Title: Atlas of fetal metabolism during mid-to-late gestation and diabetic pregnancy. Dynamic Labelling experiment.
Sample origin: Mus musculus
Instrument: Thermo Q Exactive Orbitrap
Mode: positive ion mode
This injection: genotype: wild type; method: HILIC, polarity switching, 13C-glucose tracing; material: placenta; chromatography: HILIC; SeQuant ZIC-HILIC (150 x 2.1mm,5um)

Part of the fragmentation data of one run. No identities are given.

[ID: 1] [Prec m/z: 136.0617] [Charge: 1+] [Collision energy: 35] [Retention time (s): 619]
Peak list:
(55.4298 : 4)
(136.0618 : 100)

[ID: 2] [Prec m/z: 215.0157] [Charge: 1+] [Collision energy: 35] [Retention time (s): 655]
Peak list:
(63.9764 : 18)
(116.9342 : 26)
(147.1167 : 23)
(160.0230 : 25)
(215.0163 : 100)

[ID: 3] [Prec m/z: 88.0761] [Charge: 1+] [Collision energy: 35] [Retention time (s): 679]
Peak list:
(70.0658 : 25)
(88.0762 : 100)

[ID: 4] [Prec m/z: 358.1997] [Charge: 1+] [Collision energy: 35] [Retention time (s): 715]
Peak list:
(212.0950 : 100)

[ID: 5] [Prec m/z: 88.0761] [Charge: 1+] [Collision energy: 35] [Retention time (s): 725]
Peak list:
(61.0543 : 1)
(70.0658 : 29)
(88.0762 : 100)

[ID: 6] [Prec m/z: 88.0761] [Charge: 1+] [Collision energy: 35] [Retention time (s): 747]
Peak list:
(56.0429 : 1)
(68.9306 : 1)
(70.0658 : 29)
(88.0762 : 100)

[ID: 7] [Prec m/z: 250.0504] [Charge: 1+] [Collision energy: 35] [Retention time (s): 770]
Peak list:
(160.9670 : 100)
(167.0327 : 29)
(246.1623 : 29)
(250.0493 : 57)

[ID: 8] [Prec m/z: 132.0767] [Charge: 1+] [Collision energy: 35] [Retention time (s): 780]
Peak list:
(72.9270 : 10)
(86.0604 : 12)
(90.0554 : 100)
(91.0547 : 11)
(132.0766 : 74)

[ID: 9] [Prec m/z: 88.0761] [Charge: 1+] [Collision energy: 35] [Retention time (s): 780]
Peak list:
(70.0658 : 24)
(88.0762 : 100)

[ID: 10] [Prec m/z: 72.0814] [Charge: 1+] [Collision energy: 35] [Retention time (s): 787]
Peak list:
(72.0814 : 100)

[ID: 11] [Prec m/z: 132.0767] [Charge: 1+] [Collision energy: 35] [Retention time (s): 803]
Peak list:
(86.0973 : 25)
(90.0555 : 100)
(132.0770 : 65)

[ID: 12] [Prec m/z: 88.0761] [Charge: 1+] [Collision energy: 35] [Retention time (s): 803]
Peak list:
(51.8954 : 1)
(68.0502 : 1)
(70.0658 : 24)
(88.0762 : 100)

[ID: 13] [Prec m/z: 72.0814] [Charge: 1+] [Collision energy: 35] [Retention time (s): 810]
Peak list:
(72.0451 : 1)
(72.0814 : 100)

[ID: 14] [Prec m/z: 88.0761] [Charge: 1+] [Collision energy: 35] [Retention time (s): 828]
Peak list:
(67.9385 : 1)
(70.0658 : 28)
(88.0762 : 100)

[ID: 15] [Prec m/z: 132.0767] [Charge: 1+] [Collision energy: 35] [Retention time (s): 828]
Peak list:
(86.0971 : 38)
(90.0557 : 100)
(116.8690 : 26)
(132.0770 : 99)

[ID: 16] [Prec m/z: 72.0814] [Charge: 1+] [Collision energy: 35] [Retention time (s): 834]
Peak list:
(72.0814 : 100)

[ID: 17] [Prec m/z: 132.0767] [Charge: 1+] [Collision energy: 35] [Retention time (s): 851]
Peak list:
(86.0970 : 18)
(90.0554 : 99)
(91.0552 : 16)
(132.0766 : 100)

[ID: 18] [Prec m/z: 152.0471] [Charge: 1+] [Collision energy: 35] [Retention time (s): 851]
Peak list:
(58.0658 : 18)
(59.0736 : 14)
(152.0470 : 100)

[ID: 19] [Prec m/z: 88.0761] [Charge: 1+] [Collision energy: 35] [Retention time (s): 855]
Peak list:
(70.0658 : 25)
(88.0762 : 100)

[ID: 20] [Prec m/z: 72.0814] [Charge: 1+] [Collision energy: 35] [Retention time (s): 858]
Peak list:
(72.0814 : 100)

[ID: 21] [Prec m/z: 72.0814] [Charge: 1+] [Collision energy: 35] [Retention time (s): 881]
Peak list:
(72.0814 : 100)

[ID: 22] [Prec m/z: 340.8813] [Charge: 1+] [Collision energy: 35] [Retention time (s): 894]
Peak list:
(128.9536 : 100)
(234.9180 : 2)

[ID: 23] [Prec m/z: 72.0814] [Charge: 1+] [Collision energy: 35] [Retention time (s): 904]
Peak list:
(72.0814 : 100)

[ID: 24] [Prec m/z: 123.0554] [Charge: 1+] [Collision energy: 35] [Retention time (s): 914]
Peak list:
(89.0796 : 12)
(95.0765 : 14)
(95.0863 : 17)
(97.9994 : 13)
(110.9484 : 15)
(123.0556 : 100)

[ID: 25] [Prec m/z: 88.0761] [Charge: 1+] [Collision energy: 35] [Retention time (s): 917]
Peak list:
(70.0658 : 22)
(88.0762 : 100)

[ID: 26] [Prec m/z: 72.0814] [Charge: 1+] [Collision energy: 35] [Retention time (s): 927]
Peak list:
(72.0814 : 100)

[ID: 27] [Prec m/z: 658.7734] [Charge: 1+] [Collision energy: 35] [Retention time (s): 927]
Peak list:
(65.5909 : 2)
(128.9536 : 100)
(473.2570 : 3)

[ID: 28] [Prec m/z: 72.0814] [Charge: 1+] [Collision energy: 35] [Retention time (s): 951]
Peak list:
(72.0452 : 1)
(72.0814 : 100)

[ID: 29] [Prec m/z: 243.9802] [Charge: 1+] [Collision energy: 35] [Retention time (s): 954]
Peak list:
(53.1509 : 82)
(62.5840 : 83)
(64.1956 : 99)
(70.5586 : 86)
(72.4133 : 82)
(81.9600 : 99)
(101.5714 : 97)
(150.1543 : 100)
(153.4289 : 99)

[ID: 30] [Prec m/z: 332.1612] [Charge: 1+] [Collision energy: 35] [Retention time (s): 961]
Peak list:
(67.2667 : 87)
(83.4231 : 98)
(91.2360 : 100)
(97.2839 : 89)
(110.6803 : 90)
(118.1917 : 88)
(125.4734 : 95)
(173.3587 : 100)
(179.7837 : 87)
(278.2767 : 98)

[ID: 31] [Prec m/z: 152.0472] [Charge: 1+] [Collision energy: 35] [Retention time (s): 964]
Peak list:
(58.0658 : 17)
(59.0736 : 18)
(88.0492 : 6)
(127.8876 : 6)
(152.0473 : 100)

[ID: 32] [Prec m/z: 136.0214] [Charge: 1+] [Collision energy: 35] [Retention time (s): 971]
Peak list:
(91.0546 : 5)
(124.8842 : 4)
(136.0215 : 100)

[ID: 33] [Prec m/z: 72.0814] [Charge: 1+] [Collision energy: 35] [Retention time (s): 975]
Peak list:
(72.0450 : 1)
(72.0814 : 100)

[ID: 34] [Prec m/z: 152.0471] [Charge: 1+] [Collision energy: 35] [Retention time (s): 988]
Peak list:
(50.1298 : 4)
(53.6055 : 4)
(58.0658 : 14)
(59.0737 : 14)
(61.1715 : 4)
(63.5692 : 4)
(91.2373 : 4)
(152.0472 : 100)

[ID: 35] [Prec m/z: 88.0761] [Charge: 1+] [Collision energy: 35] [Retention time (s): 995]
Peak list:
(62.8359 : 1)
(70.0658 : 26)
(74.2917 : 1)
(74.3878 : 1)
(80.8078 : 1)
(88.0762 : 100)

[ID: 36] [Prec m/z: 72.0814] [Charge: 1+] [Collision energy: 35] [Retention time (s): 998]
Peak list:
(72.0450 : 1)
(72.0814 : 100)

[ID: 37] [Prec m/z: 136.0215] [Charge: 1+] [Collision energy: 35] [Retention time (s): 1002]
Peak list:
(82.4038 : 4)
(102.7918 : 5)
(123.3333 : 5)
(133.1334 : 4)
(136.0216 : 100)

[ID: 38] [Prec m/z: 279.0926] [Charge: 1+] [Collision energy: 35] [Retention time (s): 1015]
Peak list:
(111.9873 : 4)
(149.0236 : 18)
(198.8881 : 5)
(219.0566 : 39)
(279.0933 : 100)

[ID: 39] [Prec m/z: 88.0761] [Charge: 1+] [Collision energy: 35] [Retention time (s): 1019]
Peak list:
(70.0658 : 27)
(74.0317 : 1)
(75.8783 : 1)
(88.0762 : 100)

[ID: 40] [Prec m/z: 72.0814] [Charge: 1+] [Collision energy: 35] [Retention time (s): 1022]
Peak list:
(72.0450 : 1)
(72.0814 : 100)

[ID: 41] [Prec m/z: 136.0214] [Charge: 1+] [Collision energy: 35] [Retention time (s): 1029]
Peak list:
(67.0615 : 3)
(91.0549 : 4)
(136.0215 : 100)

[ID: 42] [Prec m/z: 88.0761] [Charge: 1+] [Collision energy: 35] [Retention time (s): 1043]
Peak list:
(70.0658 : 30)
(88.0762 : 100)

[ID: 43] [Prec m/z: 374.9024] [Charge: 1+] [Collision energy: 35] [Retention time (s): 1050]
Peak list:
(75.1019 : 94)
(85.0798 : 100)
(216.8986 : 92)
(218.9277 : 92)

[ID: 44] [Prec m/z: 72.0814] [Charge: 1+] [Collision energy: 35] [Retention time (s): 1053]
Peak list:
(70.0658 : 1)
(72.0814 : 100)

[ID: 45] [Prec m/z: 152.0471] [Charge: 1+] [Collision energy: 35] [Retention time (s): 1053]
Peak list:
(58.0659 : 18)
(59.0736 : 22)
(89.0709 : 5)
(152.0472 : 100)

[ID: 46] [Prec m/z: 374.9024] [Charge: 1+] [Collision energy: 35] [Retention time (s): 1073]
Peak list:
(62.7717 : 57)
(91.2373 : 100)
(120.5525 : 62)
(159.5508 : 55)
(164.8372 : 64)
(172.4965 : 56)
(197.7275 : 64)
(207.5914 : 63)
(209.3267 : 58)
(219.0863 : 69)

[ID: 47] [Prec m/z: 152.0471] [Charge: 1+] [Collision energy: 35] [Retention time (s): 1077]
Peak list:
(58.0658 : 16)
(59.0736 : 23)
(98.9888 : 5)
(152.0473 : 100)

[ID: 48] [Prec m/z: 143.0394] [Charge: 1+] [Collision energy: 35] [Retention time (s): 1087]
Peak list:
(78.9978 : 4)
(97.0079 : 19)
(102.0132 : 5)
(120.0238 : 100)
(143.0396 : 82)

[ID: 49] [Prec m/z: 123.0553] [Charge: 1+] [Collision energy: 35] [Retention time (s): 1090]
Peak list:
(81.0703 : 23)
(123.0556 : 100)

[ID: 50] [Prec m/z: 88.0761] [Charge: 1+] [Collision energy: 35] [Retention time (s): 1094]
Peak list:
(63.0535 : 1)
(69.0183 : 1)
(70.0658 : 26)
(77.0122 : 1)
(88.0762 : 100)

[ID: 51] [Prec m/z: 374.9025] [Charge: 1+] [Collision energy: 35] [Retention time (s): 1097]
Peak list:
(91.2353 : 65)
(154.4243 : 43)
(261.6479 : 45)
(313.7745 : 41)
(338.8824 : 100)

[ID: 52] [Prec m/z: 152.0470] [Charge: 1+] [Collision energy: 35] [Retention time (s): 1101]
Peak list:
(56.3923 : 5)
(58.0658 : 21)
(59.0737 : 16)
(82.2497 : 5)
(99.8463 : 5)
(146.7235 : 5)
(152.0471 : 100)

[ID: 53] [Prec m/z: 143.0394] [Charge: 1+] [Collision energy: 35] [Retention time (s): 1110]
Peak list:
(97.0080 : 18)
(102.0133 : 8)
(117.1517 : 3)
(120.0238 : 99)
(143.0396 : 100)

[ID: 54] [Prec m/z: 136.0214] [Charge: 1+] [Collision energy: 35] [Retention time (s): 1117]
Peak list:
(58.0356 : 3)
(87.9774 : 5)
(97.9580 : 4)
(106.1188 : 4)
(136.0215 : 100)

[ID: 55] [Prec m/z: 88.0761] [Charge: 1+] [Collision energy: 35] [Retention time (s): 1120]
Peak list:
(70.0657 : 25)
(77.0134 : 1)
(88.0762 : 100)

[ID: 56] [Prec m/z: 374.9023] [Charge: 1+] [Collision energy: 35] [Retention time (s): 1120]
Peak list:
(65.7554 : 60)
(69.8384 : 61)
(76.2408 : 68)
(91.2338 : 71)
(91.2390 : 77)
(107.7103 : 71)
(108.4532 : 71)
(146.5566 : 64)
(338.8852 : 100)
(353.8736 : 72)

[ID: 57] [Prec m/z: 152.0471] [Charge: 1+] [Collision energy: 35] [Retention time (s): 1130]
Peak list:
(58.0658 : 24)
(59.0736 : 20)
(92.9185 : 5)
(152.0472 : 100)

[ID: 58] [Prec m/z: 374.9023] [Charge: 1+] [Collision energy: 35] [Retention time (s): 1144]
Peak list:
(50.3212 : 34)
(57.1827 : 32)
(58.2446 : 32)
(120.5925 : 42)
(153.6911 : 40)
(161.6996 : 49)
(322.3938 : 51)
(338.8838 : 100)
(341.3587 : 43)

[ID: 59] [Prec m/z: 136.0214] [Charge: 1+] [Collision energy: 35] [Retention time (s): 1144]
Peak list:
(103.8366 : 4)
(136.0215 : 100)

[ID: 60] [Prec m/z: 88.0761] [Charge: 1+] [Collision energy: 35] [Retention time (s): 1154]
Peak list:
(67.0787 : 1)
(70.0658 : 25)
(78.9360 : 1)
(88.0762 : 100)

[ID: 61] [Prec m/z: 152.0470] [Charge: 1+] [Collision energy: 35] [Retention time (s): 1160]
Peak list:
(58.0658 : 10)
(59.0736 : 16)
(85.0390 : 5)
(88.9396 : 5)
(112.8492 : 5)
(147.8782 : 5)
(152.0472 : 100)

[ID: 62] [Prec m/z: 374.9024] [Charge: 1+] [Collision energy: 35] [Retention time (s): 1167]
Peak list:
(63.0023 : 43)
(278.9174 : 56)
(338.8844 : 100)
(352.4273 : 60)

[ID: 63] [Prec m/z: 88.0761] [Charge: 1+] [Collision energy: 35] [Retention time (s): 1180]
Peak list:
(66.9896 : 1)
(70.0658 : 21)
(88.0762 : 100)

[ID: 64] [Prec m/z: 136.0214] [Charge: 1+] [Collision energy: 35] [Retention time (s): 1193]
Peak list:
(73.0501 : 3)
(109.9365 : 4)
(136.0215 : 100)

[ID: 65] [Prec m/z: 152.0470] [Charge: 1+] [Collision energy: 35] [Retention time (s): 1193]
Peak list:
(58.0658 : 18)
(59.0736 : 19)
(62.0849 : 4)
(115.8884 : 6)
(152.0471 : 100)

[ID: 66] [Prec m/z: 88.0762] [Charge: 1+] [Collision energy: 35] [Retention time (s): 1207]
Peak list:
(70.0658 : 25)
(88.0763 : 100)

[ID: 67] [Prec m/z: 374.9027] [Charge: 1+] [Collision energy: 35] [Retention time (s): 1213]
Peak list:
(50.7162 : 67)
(55.4103 : 64)
(60.2044 : 78)
(63.8309 : 67)
(77.3344 : 66)
(95.2508 : 66)
(123.7524 : 73)
(125.4356 : 87)
(338.8821 : 100)

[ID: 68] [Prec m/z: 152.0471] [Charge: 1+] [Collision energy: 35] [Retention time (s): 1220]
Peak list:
(58.0659 : 19)
(59.0736 : 18)
(81.1149 : 6)
(152.0473 : 100)

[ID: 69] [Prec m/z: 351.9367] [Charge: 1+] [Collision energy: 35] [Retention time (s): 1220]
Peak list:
(51.5672 : 66)
(52.8777 : 68)
(66.4005 : 75)
(81.4045 : 90)
(91.2383 : 100)

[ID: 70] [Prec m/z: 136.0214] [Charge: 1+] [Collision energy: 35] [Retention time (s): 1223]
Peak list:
(57.0209 : 4)
(79.0291 : 4)
(136.0216 : 100)

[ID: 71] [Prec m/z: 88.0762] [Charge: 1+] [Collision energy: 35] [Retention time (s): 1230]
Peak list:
(70.0658 : 23)
(88.0762 : 100)

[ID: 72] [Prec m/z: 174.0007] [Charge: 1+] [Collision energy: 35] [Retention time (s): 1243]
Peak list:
(54.2795 : 23)
(54.3603 : 26)
(62.0998 : 24)
(68.1907 : 34)
(69.0670 : 27)
(69.7419 : 28)
(70.4878 : 25)
(106.9625 : 25)
(126.3741 : 26)
(174.0007 : 100)

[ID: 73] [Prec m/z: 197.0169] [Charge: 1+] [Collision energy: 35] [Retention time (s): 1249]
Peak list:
(139.0685 : 10)
(174.0011 : 93)
(174.9852 : 100)
(179.9912 : 12)
(197.0172 : 75)

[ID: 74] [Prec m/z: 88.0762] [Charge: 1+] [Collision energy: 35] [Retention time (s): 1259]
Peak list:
(51.0594 : 1)
(62.0840 : 1)
(70.0658 : 24)
(88.0762 : 100)

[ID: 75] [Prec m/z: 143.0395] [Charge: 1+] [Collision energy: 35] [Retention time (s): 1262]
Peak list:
(78.9977 : 2)
(97.0079 : 11)
(102.0133 : 7)
(120.0238 : 100)
(143.0397 : 81)

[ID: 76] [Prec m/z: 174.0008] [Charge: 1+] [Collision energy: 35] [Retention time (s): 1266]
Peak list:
(55.7989 : 20)
(69.8609 : 22)
(71.1481 : 20)
(73.2049 : 22)
(80.7798 : 23)
(103.4558 : 22)
(174.0014 : 100)

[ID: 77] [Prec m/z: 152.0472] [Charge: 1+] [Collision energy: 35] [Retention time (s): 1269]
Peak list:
(58.0659 : 19)
(59.0738 : 12)
(101.0815 : 6)
(152.0473 : 100)

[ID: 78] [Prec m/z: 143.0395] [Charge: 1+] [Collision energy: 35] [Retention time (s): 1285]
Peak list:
(97.0081 : 17)
(102.0130 : 6)
(120.0238 : 100)
(143.0397 : 85)

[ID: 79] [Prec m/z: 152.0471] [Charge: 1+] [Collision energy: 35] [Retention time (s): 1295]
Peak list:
(58.0659 : 19)
(59.0737 : 19)
(74.9448 : 5)
(152.0472 : 100)

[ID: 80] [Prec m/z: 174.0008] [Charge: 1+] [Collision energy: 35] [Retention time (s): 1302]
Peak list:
(51.2398 : 19)
(51.6079 : 16)
(53.6767 : 20)
(55.0217 : 21)
(58.2041 : 19)
(60.1064 : 19)
(83.2684 : 18)
(174.0012 : 100)

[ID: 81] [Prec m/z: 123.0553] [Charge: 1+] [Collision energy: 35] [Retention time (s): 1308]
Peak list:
(81.0707 : 20)
(123.0557 : 100)

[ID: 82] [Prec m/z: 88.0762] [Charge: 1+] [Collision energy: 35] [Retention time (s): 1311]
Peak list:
(57.9618 : 1)
(70.0658 : 24)
(88.0762 : 100)

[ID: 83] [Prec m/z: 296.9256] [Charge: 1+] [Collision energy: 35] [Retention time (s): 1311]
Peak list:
(85.9775 : 9)
(236.1643 : 12)
(278.9148 : 100)
(296.9268 : 34)

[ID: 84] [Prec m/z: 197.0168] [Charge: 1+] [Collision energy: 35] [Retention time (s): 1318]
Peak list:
(139.0312 : 7)
(174.0009 : 100)
(174.9851 : 72)
(178.0815 : 7)
(197.0172 : 59)

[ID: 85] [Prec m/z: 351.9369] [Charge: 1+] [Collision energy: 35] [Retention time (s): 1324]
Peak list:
(71.7163 : 100)
(76.8982 : 79)
(81.5119 : 86)
(81.8424 : 79)
(86.5098 : 100)
(93.7277 : 92)
(95.9566 : 99)

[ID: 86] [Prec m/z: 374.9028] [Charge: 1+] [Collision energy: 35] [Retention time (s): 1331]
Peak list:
(59.4192 : 59)
(64.2526 : 58)
(77.5369 : 72)
(117.6286 : 81)
(148.8496 : 85)
(266.3577 : 91)
(338.8816 : 100)
(353.1744 : 79)

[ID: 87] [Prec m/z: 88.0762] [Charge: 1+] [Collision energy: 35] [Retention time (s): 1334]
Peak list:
(67.0952 : 1)
(70.0659 : 25)
(72.9986 : 2)
(88.0762 : 100)

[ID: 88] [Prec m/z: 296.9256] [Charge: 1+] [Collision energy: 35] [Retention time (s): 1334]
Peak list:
(80.0428 : 8)
(198.1595 : 10)
(278.9157 : 100)
(296.9268 : 29)

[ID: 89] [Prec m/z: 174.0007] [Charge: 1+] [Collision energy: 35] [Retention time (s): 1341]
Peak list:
(59.9696 : 15)
(61.5653 : 18)
(76.3112 : 19)
(112.7599 : 21)
(158.7544 : 22)
(174.0012 : 100)

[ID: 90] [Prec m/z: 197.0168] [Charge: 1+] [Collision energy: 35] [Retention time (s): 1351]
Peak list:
(106.0327 : 8)
(135.8635 : 9)
(174.0006 : 100)
(174.9850 : 81)
(197.0168 : 61)

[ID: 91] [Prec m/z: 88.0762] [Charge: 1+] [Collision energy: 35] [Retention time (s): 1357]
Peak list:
(68.0503 : 1)
(70.0658 : 24)
(83.0962 : 1)
(88.0762 : 100)

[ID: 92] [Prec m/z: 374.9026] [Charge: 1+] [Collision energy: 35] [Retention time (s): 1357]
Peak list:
(53.6401 : 87)
(99.6141 : 69)
(192.4979 : 81)
(305.6785 : 91)
(344.1896 : 100)

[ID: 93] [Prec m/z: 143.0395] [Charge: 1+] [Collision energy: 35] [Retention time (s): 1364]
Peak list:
(97.0081 : 13)
(102.0132 : 6)
(120.0238 : 100)
(143.0396 : 74)

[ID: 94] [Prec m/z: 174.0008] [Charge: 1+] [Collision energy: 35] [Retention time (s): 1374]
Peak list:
(51.3961 : 46)
(53.4413 : 45)
(59.4371 : 44)
(108.8654 : 55)
(120.1953 : 51)
(156.9873 : 56)
(174.0007 : 100)

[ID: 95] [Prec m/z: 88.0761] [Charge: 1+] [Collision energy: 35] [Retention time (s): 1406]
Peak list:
(51.0481 : 1)
(58.8974 : 1)
(70.0658 : 22)
(88.0762 : 100)

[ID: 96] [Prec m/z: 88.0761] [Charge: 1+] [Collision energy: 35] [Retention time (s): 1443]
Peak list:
(70.0658 : 26)
(76.0695 : 1)
(88.0762 : 100)

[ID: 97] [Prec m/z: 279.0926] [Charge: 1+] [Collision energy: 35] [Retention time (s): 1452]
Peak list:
(149.0238 : 16)
(219.0569 : 27)
(232.2338 : 3)
(279.0930 : 100)

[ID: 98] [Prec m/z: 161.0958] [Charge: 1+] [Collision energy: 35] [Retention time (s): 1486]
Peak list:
(60.0815 : 47)
(68.1356 : 48)
(78.2709 : 52)
(103.0396 : 100)
(110.4577 : 46)
(132.4830 : 52)
(136.9899 : 55)
(156.5199 : 53)

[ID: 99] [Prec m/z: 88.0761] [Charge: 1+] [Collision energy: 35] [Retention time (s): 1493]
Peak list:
(57.7490 : 1)
(70.0658 : 29)
(72.1911 : 1)
(88.0762 : 100)

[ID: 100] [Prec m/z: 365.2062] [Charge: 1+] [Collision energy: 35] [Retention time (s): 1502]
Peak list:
(103.0394 : 5)
(165.1399 : 5)
(193.1336 : 100)
(294.3352 : 4)
